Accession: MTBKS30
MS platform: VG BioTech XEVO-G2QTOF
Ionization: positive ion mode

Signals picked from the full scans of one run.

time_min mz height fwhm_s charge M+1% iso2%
5.88 955.506 2.5e2 7 - - -
5.88 1074.529 2.3e2 9 - - -
5.88 1115.438 2.2e2 8 - - -
5.88 471.279 1.9e2 13 - - -
5.88 125.060 1.9e2 11 - - -
5.88 514.321 1.8e2 10 - - -
5.88 363.122 1.7e2 8 - - -
5.90 109.065 2.0e2 5 - - -
5.90 1037.511 1.8e2 10 - - -
5.90 95.084 1.6e2 12 - - -
5.92 630.289 4.2e2 10 - - -
5.92 433.244 3.6e2 5 - - -
5.92 628.277 1.3e2 9 - - -
5.94 669.300 1.4e2 11 - - -
5.98 169.123 1.4e2 9 - - -
5.99 110.020 1.9e2 5 - - -
5.99 153.130 1.6e2 4 - - -
5.99 149.934 1.2e2 9 - - -
5.99 451.240 1.3e2 3 - - -
6.00 947.529 1.9e2 2 - - -
6.00 487.272 1.9e2 1 - - -
6.00 239.166 1.4e2 7 - - -
6.00 188.962 1.2e2 4 - - -
6.01 441.305 1.5e2 2 - - -
6.02 546.315 1.8e2 4 - - -
6.02 1083.056 1.8e2 4 - - -
6.02 534.312 1.5e2 4 - - -
6.03 449.232 3.3e2 3 - - -
6.03 139.987 1.8e2 5 - - -
6.03 290.599 1.8e2 3 - - -
6.03 510.187 1.3e2 3 - - -
6.03 1082.755 2.8e2 2 - - -
6.03 467.245 2.4e2 5 - - -
6.03 1083.172 2.0e2 4 - - -
6.04 546.296 2.3e2 3 - - -
6.04 1043.471 2.0e2 3 1 86 -
6.04 509.187 1.8e2 2 - - -
6.04 153.126 1.4e2 2 - - -
6.04 1082.593 1.3e2 3 - - -
6.05 541.232 2.9e2 2 - - -
6.05 175.108 1.3e2 2 - - -
6.05 600.287 1.9e2 2 - - -
6.05 147.117 1.4e2 3 - - -
6.05 533.234 1.4e2 3 - - -
6.06 190.958 1.3e2 5 - - -
6.07 151.112 4.2e2 4 - - -
6.07 155.069 2.7e2 5 - - -
6.07 158.001 1.9e2 1 - - -
6.07 1082.607 1.7e2 3 - - -
6.07 223.985 1.3e2 5 - - -
6.07 1263.197 1.2e2 3 - - -
6.07 1082.735 1.6e2 1 - - -
6.07 549.333 1.3e2 4 - - -
6.08 133.100 3.2e2 5 - - -
6.08 533.215 2.4e2 3 - - -
6.08 128.950 2.1e2 5 - - -
6.08 171.993 1.7e2 3 - - -
6.09 1082.312 2.1e2 2 - - -
6.09 149.930 1.7e2 4 - - -
6.09 139.110 1.2e2 5 - - -
6.09 169.977 3.2e2 7 - - -
6.09 90.506 1.8e2 5 - - -
6.10 947.657 1.3e2 3 - - -
6.12 1082.891 3.2e2 3 - - -
6.12 130.966 2.7e2 4 - - -
6.12 163.036 2.4e2 7 - - -
6.12 188.957 1.5e2 4 - - -
6.12 102.034 1.3e2 3 - - -
6.13 639.251 1.9e2 3 - - -
6.13 1083.030 1.8e2 4 - - -
6.13 947.780 1.2e2 5 - - -
6.13 1082.459 2.4e2 4 - - -
6.14 451.247 1.5e2 4 1 43 -
6.14 973.555 1.4e2 1 - - -
6.14 1082.587 1.3e2 2 - - -
6.14 169.121 1.2e2 4 - - -
6.14 184.981 2.1e2 4 - - -
6.14 186.957 2.3e2 6 - - -
6.14 533.333 2.0e2 2 - - -
6.14 139.988 2.0e2 3 - - -
6.14 209.153 1.2e2 2 - - -
6.15 505.299 3.7e2 2 - - -
6.15 451.243 1.6e2 10 - - -
6.16 530.304 2.3e2 5 - - -
6.16 1082.610 1.9e2 2 - - -
6.17 549.229 2.7e2 2 - - -
6.17 489.284 1.7e2 4 - - -
6.17 571.243 1.6e2 3 - - -
6.17 1173.489 1.3e2 3 - - -
6.17 551.215 3.7e2 3 - - -
6.18 568.225 2.7e2 5 - - -
6.18 381.132 1.8e2 4 - - -
6.18 435.252 1.4e2 3 - - -
6.18 172.102 3.0e2 3 - - -
6.18 425.307 2.7e2 4 - - -
6.18 381.139 2.0e2 3 - - -
6.18 153.090 1.4e2 2 - - -
6.18 625.195 1.2e2 2 - - -
6.19 550.223 2.5e2 3 - - -
6.19 443.320 1.9e2 2 - - -
6.19 604.270 1.2e2 3 - - -
6.19 397.134 2.9e2 3 - - -
6.19 625.209 2.6e2 4 - - -
6.19 505.217 1.3e2 2 - - -
6.19 1083.302 1.3e2 3 - - -
6.20 550.218 3.1e2 3 - - -
6.20 163.038 1.8e2 6 - - -
6.20 419.265 1.6e2 2 - - -
6.20 437.269 3.6e2 6 - - -
6.20 549.228 2.8e2 5 - - -
6.20 153.129 1.6e2 6 - - -
6.21 517.230 2.5e2 4 - - -
6.21 188.958 1.7e2 5 - - -
6.22 534.233 1.9e2 4 - - -
6.22 295.228 1.5e2 7 - - -
6.23 485.254 3.8e2 2 - - -
6.23 417.245 3.7e2 4 - - -
6.23 267.169 2.2e2 5 - - -
6.23 151.075 2.0e2 4 - - -
6.23 534.224 1.9e2 4 - - -
6.23 614.296 1.6e2 5 - - -
6.23 195.995 1.3e2 5 - - -
6.24 453.260 4.2e2 5 - - -
6.24 267.175 4.1e2 4 - - -
6.24 515.209 3.4e2 4 - - -
6.24 1023.528 1.5e2 4 - - -
6.24 1155.477 1.3e2 4 - - -
6.28 553.228 3.5e2 5 - - -
6.28 586.259 3.0e2 5 - - -
6.28 607.188 2.1e2 5 - - -
6.28 607.205 3.8e2 6 - - -
6.28 109.063 1.3e2 6 - - -
6.29 365.144 1.8e2 1 - - -
6.30 601.306 2.9e2 2 1 61 -
6.30 184.987 1.9e2 4 - - -
6.30 171.140 1.5e2 7 - - -
6.31 505.188 2.7e2 3 1 49 -
6.31 567.232 2.2e2 1 - - -
6.31 133.099 1.4e2 2 - - -
6.31 153.134 1.8e2 2 - - -
6.32 153.124 2.1e2 2 - - -
6.32 147.930 1.4e2 2 - - -
6.32 363.126 2.0e2 4 - - -
6.32 509.189 1.3e2 2 - - -
6.32 130.965 2.5e2 2 - - -
6.32 185.152 1.5e2 3 - - -
6.33 110.019 3.7e2 1 - - -
6.33 111.522 1.7e2 2 - - -
6.33 1082.469 1.2e2 2 - - -
6.33 472.285 1.2e2 2 - - -
6.33 551.225 2.2e2 2 - - -
6.33 128.949 2.0e2 6 - - -
6.33 509.179 1.8e2 2 - - -
6.33 147.932 1.5e2 3 - - -
6.34 130.049 2.3e2 2 - - -
6.34 295.230 2.3e2 1 - - -
6.34 99.079 1.9e2 2 - - -
6.34 1082.728 1.3e2 2 - - -
6.34 195.989 1.2e2 2 - - -
6.34 147.929 1.3e2 3 - - -
6.34 267.178 2.9e2 2 - - -
6.34 171.098 1.6e2 1 - - -
6.35 454.272 2.8e2 1 - - -
6.35 163.037 2.6e2 2 - - -
6.35 153.129 2.0e2 3 - - -
6.35 169.977 2.9e2 4 - - -
6.35 171.143 2.7e2 2 - - -
6.35 169.121 1.7e2 4 - - -
6.35 648.373 1.4e2 2 - - -
6.35 154.990 1.4e2 1 - - -
6.36 128.951 2.1e2 3 - - -
6.36 123.079 1.7e2 2 - - -
6.36 160.096 1.2e2 2 - - -
6.36 197.154 1.2e2 2 - - -
6.36 472.274 2.9e2 2 - - -
6.36 139.989 2.9e2 1 - - -
6.36 551.246 1.7e2 1 - - -
6.36 977.563 2.6e2 1 - - -
6.36 454.267 2.5e2 1 - - -
6.36 135.117 1.4e2 5 - - -
6.36 506.329 1.3e2 2 - - -
6.36 149.931 1.3e2 6 - - -
6.37 110.020 3.4e2 2 - - -
6.37 156.988 1.3e2 2 - - -
6.37 139.986 2.4e2 3 - - -
6.37 286.185 1.6e2 3 - - -
6.37 231.050 1.2e2 2 - - -
6.37 155.106 2.5e2 4 - - -
6.37 188.957 1.7e2 2 - - -
6.37 109.102 1.3e2 6 - - -
6.38 613.305 2.9e2 2 - - -
6.38 90.505 2.8e2 2 - - -
6.38 532.312 2.2e2 1 - - -
6.38 171.146 1.7e2 1 - - -
6.38 169.117 1.4e2 2 - - -
6.38 139.113 1.2e2 2 - - -
6.38 153.126 3.0e2 2 - - -
6.38 275.198 1.7e2 2 - - -
6.38 91.503 1.9e2 2 - - -
6.38 534.328 1.5e2 2 - - -
6.38 167.141 1.4e2 1 - - -
6.38 127.037 1.2e2 1 - - -
6.39 163.040 2.3e2 4 - - -
6.39 295.230 2.9e2 2 - - -
6.39 265.156 3.0e2 1 - - -
6.39 186.958 2.5e2 2 - - -
6.40 530.321 1.7e2 1 - - -
6.40 470.250 1.5e2 2 - - -
6.40 567.214 1.2e2 1 - - -
6.40 267.175 2.9e2 2 - - -
6.40 973.539 2.1e2 2 - - -
6.40 128.946 1.4e2 1 - - -
6.41 169.975 2.9e2 2 - - -
6.41 415.224 2.8e2 3 - - -
6.41 265.160 2.3e2 1 - - -
6.41 470.272 1.7e2 3 - - -
6.41 184.982 1.9e2 4 - - -
6.41 295.231 1.5e2 1 - - -
6.41 110.020 3.6e2 2 - - -
6.41 580.320 2.7e2 3 1 28 -
6.41 113.015 1.8e2 1 - - -
6.41 505.289 1.7e2 2 - - -
6.41 153.124 1.6e2 2 - - -
6.41 130.050 1.3e2 8 - - -
6.42 293.202 2.5e2 1 - - -
6.42 533.219 2.3e2 3 - - -
6.42 533.333 2.2e2 5 - - -
6.42 186.981 1.3e2 4 - - -
6.42 182.986 1.2e2 6 - - -
6.42 185.155 1.4e2 4 - - -
6.43 169.981 1.7e2 2 - - -
6.43 148.062 1.5e2 3 - - -
6.43 149.929 1.2e2 4 - - -
6.43 253.181 1.2e2 2 - - -
6.43 131.532 1.2e2 8 - - -
6.46 163.036 1.7e2 3 - - -
6.46 223.171 1.2e2 2 - - -
6.46 111.520 2.4e2 4 - - -
6.46 246.150 2.4e2 1 - - -
6.46 295.221 1.4e2 3 - - -
6.46 742.374 1.2e2 1 - - -
6.47 153.127 3.0e2 3 - - -
6.47 237.149 2.1e2 1 - - -
6.47 128.949 2.3e2 1 - - -
6.47 199.176 1.8e2 2 - - -
6.48 169.087 2.6e2 2 - - -
6.48 156.986 1.5e2 1 - - -
6.48 186.954 2.6e2 2 - - -
6.48 102.033 1.6e2 2 - - -
6.48 112.519 1.5e2 4 - - -
6.48 225.149 1.2e2 2 - - -
6.48 199.182 1.3e2 2 - - -
6.49 169.976 2.5e2 3 - - -
6.49 471.266 2.2e2 1 - - -
6.49 158.002 1.9e2 10 - - -
6.49 186.985 1.3e2 2 - - -
6.49 197.156 1.5e2 2 - - -
6.50 534.337 2.1e2 3 - - -
6.50 128.951 1.6e2 3 - - -
6.51 365.140 1.9e2 2 - - -
6.51 527.255 1.9e2 2 - - -
6.51 609.212 1.8e2 3 - - -
6.51 125.093 1.6e2 3 - - -
6.52 553.241 3.8e2 3 - - -
6.52 437.270 3.5e2 3 - - -
6.52 517.226 2.4e2 3 - - -
6.52 436.261 4.1e2 3 - - -
6.52 456.283 2.4e2 2 - - -
6.52 265.157 2.1e2 4 - - -
6.52 419.258 1.4e2 3 - - -
6.52 391.263 1.5e2 3 - - -
6.52 293.181 1.4e2 1 - - -
6.52 158.984 1.3e2 3 - - -
6.53 184.986 2.3e2 3 - - -
6.53 90.506 2.1e2 2 - - -
6.53 171.993 1.4e2 2 - - -
6.53 516.345 1.4e2 1 - - -
6.53 365.150 1.3e2 2 - - -
6.54 488.301 4.0e2 3 - - -
6.54 532.329 2.1e2 4 - - -
6.54 186.957 1.6e2 3 - - -
6.54 153.132 1.5e2 3 - - -
6.54 668.200 1.2e2 2 - - -
6.54 516.330 4.1e2 1 - - -
6.54 472.280 2.6e2 3 - - -
6.54 257.186 1.4e2 3 - - -
6.55 169.977 2.3e2 10 - - -
6.55 130.007 1.3e2 2 - - -
6.55 552.291 1.5e2 1 - - -
6.55 149.932 1.2e2 6 - - -
6.56 488.309 2.7e2 2 - - -
6.56 472.268 1.4e2 3 - - -
6.56 454.270 3.4e2 2 - - -
6.56 455.272 2.8e2 2 - - -
6.56 509.233 2.7e2 4 - - -
6.56 130.967 2.2e2 1 - - -
6.56 435.267 1.8e2 3 - - -
6.57 111.519 2.0e2 3 - - -
6.57 169.973 1.6e2 3 - - -
6.57 552.302 1.3e2 2 - - -
6.58 469.254 1.5e2 3 - - -
6.58 186.978 1.3e2 2 - - -
6.58 182.986 1.3e2 1 - - -
6.58 186.958 2.0e2 3 - - -
6.59 128.107 1.2e2 6 - - -
6.60 90.504 1.8e2 3 - - -
6.60 186.953 1.3e2 6 - - -
6.60 184.984 2.3e2 5 - - -
6.60 128.949 1.8e2 3 - - -
6.60 503.190 1.6e2 4 - - -
6.60 169.082 1.4e2 4 - - -
6.60 167.144 1.3e2 7 - - -
6.63 527.192 2.1e2 3 - - -
6.63 158.001 1.6e2 4 - - -
6.63 142.122 1.5e2 4 - - -
6.63 516.337 1.5e2 3 - - -
6.64 453.254 2.1e2 2 - - -
6.64 293.208 2.4e2 2 - - -
6.64 551.213 1.6e2 3 - - -
6.64 469.262 1.4e2 3 - - -
6.64 454.269 1.9e2 3 - - -
6.65 488.307 1.7e2 1 - - -
6.65 488.299 2.3e2 1 - - -
6.66 110.022 2.1e2 1 - - -
6.66 197.153 1.5e2 5 - - -
6.66 453.271 2.9e2 2 - - -
6.66 186.958 1.8e2 1 - - -
6.66 295.231 1.5e2 9 - - -
6.67 381.140 2.9e2 2 - - -
6.67 488.290 1.3e2 1 - - -
6.67 435.254 2.1e2 3 - - -
6.68 90.507 2.4e2 3 - - -
6.68 265.163 1.8e2 2 - - -
6.69 552.240 2.4e2 2 - - -
6.69 453.253 1.5e2 2 - - -
6.69 163.043 2.3e2 3 - - -
6.69 525.223 1.4e2 3 - - -
6.69 690.355 3.2e2 3 - - -
6.69 169.083 2.7e2 1 - - -
6.69 533.229 1.9e2 2 1 50 -
6.69 148.061 1.7e2 3 - - -
6.69 186.956 1.4e2 1 - - -
6.69 111.524 1.4e2 1 - - -
6.70 169.089 2.9e2 4 - - -
6.70 188.958 2.0e2 3 - - -
6.70 505.295 1.3e2 1 - - -
6.70 787.326 3.5e2 3 - - -
6.70 504.295 2.2e2 3 - - -
6.70 147.932 2.0e2 2 - - -
6.71 532.323 2.0e2 3 1 39 -
6.71 750.392 1.7e2 3 - - -
6.72 766.408 4.0e2 4 - - -
6.72 787.342 3.8e2 2 - - -
6.72 766.397 3.3e2 3 - - -
6.72 424.299 3.0e2 2 - - -
6.72 139.988 2.7e2 6 - - -
6.72 255.211 1.5e2 2 - - -
6.72 405.280 2.2e2 3 - - -
6.72 487.273 2.0e2 2 - - -
6.72 750.367 1.6e2 3 - - -
6.72 165.983 1.2e2 2 - - -
6.72 90.505 2.5e2 2 - - -
6.73 110.020 3.8e2 2 - - -
6.73 186.955 1.4e2 1 - - -
6.74 295.230 1.4e2 2 - - -
6.74 163.038 3.2e2 4 - - -
6.74 437.259 1.8e2 2 - - -
6.74 517.229 3.1e2 1 - - -
6.74 128.953 2.0e2 4 - - -
6.75 453.268 1.8e2 2 - - -
6.75 169.977 2.9e2 4 - - -
6.75 147.929 1.2e2 2 - - -
6.76 455.284 3.6e2 2 - - -
6.76 536.322 1.5e2 2 - - -
6.76 535.231 1.5e2 2 - - -
6.76 223.990 1.6e2 2 - - -
6.76 158.001 1.5e2 4 - - -
6.76 149.131 1.2e2 5 - - -
6.77 153.124 1.3e2 3 - - -
6.77 184.986 3.0e2 4 - - -
6.77 517.218 1.8e2 3 - - -
6.77 147.931 1.7e2 5 - - -
6.77 142.124 1.6e2 1 - - -
6.77 183.136 1.2e2 3 - - -
6.77 564.347 2.3e2 1 - - -
6.77 468.249 2.3e2 4 - - -
6.77 455.294 1.7e2 4 - - -
6.77 153.128 1.4e2 5 - - -
6.78 536.332 1.6e2 3 - - -
6.78 90.509 1.3e2 3 - - -
6.78 188.955 1.2e2 7 - - -
6.78 469.273 1.8e2 3 - - -
6.81 171.145 1.4e2 2 - - -
6.81 467.246 3.8e2 4 - - -
6.81 525.228 1.4e2 3 - - -
6.81 470.262 2.5e2 3 - - -
6.81 128.951 2.3e2 1 - - -
6.81 171.138 1.3e2 3 - - -
6.82 184.984 3.0e2 14 - - -
6.82 169.976 2.1e2 4 - - -
